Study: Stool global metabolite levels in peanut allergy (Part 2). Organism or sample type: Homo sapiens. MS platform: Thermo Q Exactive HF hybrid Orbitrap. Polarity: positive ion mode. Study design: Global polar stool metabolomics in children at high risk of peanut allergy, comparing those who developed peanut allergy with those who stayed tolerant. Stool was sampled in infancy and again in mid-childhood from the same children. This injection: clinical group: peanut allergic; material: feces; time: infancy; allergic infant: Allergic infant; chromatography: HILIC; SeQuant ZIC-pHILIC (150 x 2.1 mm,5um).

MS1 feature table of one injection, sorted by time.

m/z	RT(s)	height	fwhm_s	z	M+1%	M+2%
147.0769	749	3.0e5	24	-	-	-
176.1466	749	2.7e5	7	-	-	-
161.1005	749	2.4e5	13	-	-	-
261.1459	749	2.1e5	11	-	-	-
221.2259	749	2.0e5	10	-	-	-
221.1072	749	1.9e5	17	-	-	-
399.1424	749	1.9e5	20	-	-	-
365.1074	749	1.7e5	35	-	-	-
261.1434	749	1.7e5	13	-	-	-
294.0991	749	1.6e5	14	-	-	-
156.1388	750	9.6e5	21	1	7	-
247.1294	750	8.7e5	12	1	9	-
360.1483	750	5.6e5	21	1	15	-
360.1515	750	4.9e5	21	1	17	-
345.1751	750	3.3e5	17	1	14	-
272.1730	750	1.9e5	29	-	-	-
118.0637	750	1.8e5	18	-	-	-
174.1626	750	1.7e5	16	-	-	-
146.9809	750	1.5e5	20	-	-	-
102.1284	752	2.7e5	12	-	-	-
131.0457	752	2.3e5	12	-	-	-
134.0453	752	1.8e5	11	-	-	-
166.0714	752	1.7e5	14	-	-	-
294.1020	752	1.6e5	12	-	-	-
132.0661	752	1.5e5	11	-	-	-
244.1285	753	6.3e5	11	1	11	-
244.1301	753	5.1e5	12	1	14	-
139.0184	753	3.9e5	12	-	-	-
173.1248	753	1.9e5	13	-	-	-
235.1297	755	5.5e5	13	1	9	-
189.1602	755	4.2e5	23	-	-	-
90.0921	755	1.5e5	39	-	-	-
132.0771	756	6.5e5	5	-	-	-
120.0661	756	3.3e5	7	-	-	-
270.1017	756	2.8e5	13	-	-	-
162.0398	756	2.4e5	14	-	-	-
426.1696	756	2.2e5	14	1	24	-
207.0967	756	2.0e5	6	-	-	-
258.1087	756	1.8e5	17	-	-	-
87.0448	756	1.7e5	15	-	-	-
74.0972	756	1.5e5	81	-	-	-
105.0663	756	1.5e5	13	-	-	-
258.1438	757	4.2e5	16	1	13	-
235.1281	757	4.0e5	15	1	12	-
160.1339	757	2.4e5	11	-	-	-
123.0409	757	2.2e5	33	-	-	-
173.2069	757	2.1e5	18	-	-	-
191.0980	757	1.7e5	12	-	-	-
180.0449	757	1.6e5	51	-	-	-
189.1238	757	1.4e5	9	-	-	-
263.1613	758	2.4e5	25	1	19	-
218.1504	760	6.1e5	16	1	10	-
258.1460	760	4.6e5	14	1	12	-
162.1125	760	2.9e5	16	-	-	-
72.0816	760	2.5e5	12	-	-	-
426.1740	760	2.4e5	14	1	22	-
207.2022	760	2.2e5	6	-	-	-
180.1295	760	1.6e5	12	-	-	-
535.2646	760	1.4e5	10	-	-	-
270.0992	761	2.2e5	17	1	25	-
277.1381	761	2.0e5	17	1	11	-
173.6084	761	1.8e5	13	-	-	-
91.0551	761	1.4e5	20	-	-	-
232.1661	762	7.3e5	16	-	-	-
164.0807	762	4.1e5	23	-	-	-
263.1588	762	2.6e5	22	1	18	-
132.1024	762	2.5e5	58	-	-	-
176.0752	762	1.6e5	22	-	-	-
116.0712	763	4.8e5	6	-	-	-
162.0398	763	3.5e5	6	1	6	-
97.0290	763	2.7e5	14	-	-	-
206.0669	763	2.7e5	20	1	8	-
91.0546	763	2.4e5	40	1	13	-
244.1668	763	2.0e5	20	-	-	-
120.0661	763	1.6e5	21	-	-	-
216.1716	763	1.5e5	14	-	-	-
207.2041	765	2.8e5	14	1	14	-
244.1646	765	2.0e5	14	-	-	-
223.0929	766	5.2e5	13	1	7	-
224.1135	766	2.9e5	65	1	13	-
169.0976	766	2.8e5	98	-	-	-
277.1408	766	1.8e5	17	-	-	-
245.0752	767	5.4e5	13	1	8	-
144.9826	767	3.4e5	30	-	-	-
207.0952	767	2.9e5	13	1	12	-
205.1377	767	2.5e5	21	1	15	-
391.1723	767	1.8e5	21	-	-	-
209.1550	767	1.6e5	20	-	-	-
163.0734	767	1.6e5	21	-	-	-
245.0735	769	4.2e5	16	1	11	-
74.0608	769	2.9e5	22	-	-	-
214.0914	769	1.7e5	44	-	-	-
273.1373	769	1.5e5	11	-	-	-
119.0904	769	1.5e5	11	-	-	-
72.0816	771	3.8e5	51	-	-	-
253.1193	771	3.0e5	13	-	-	-
253.1171	771	2.8e5	15	-	-	-
202.0690	772	8.4e5	21	1	3	-
230.1872	772	4.3e5	9	-	-	-
286.1520	772	3.8e5	5	-	-	-
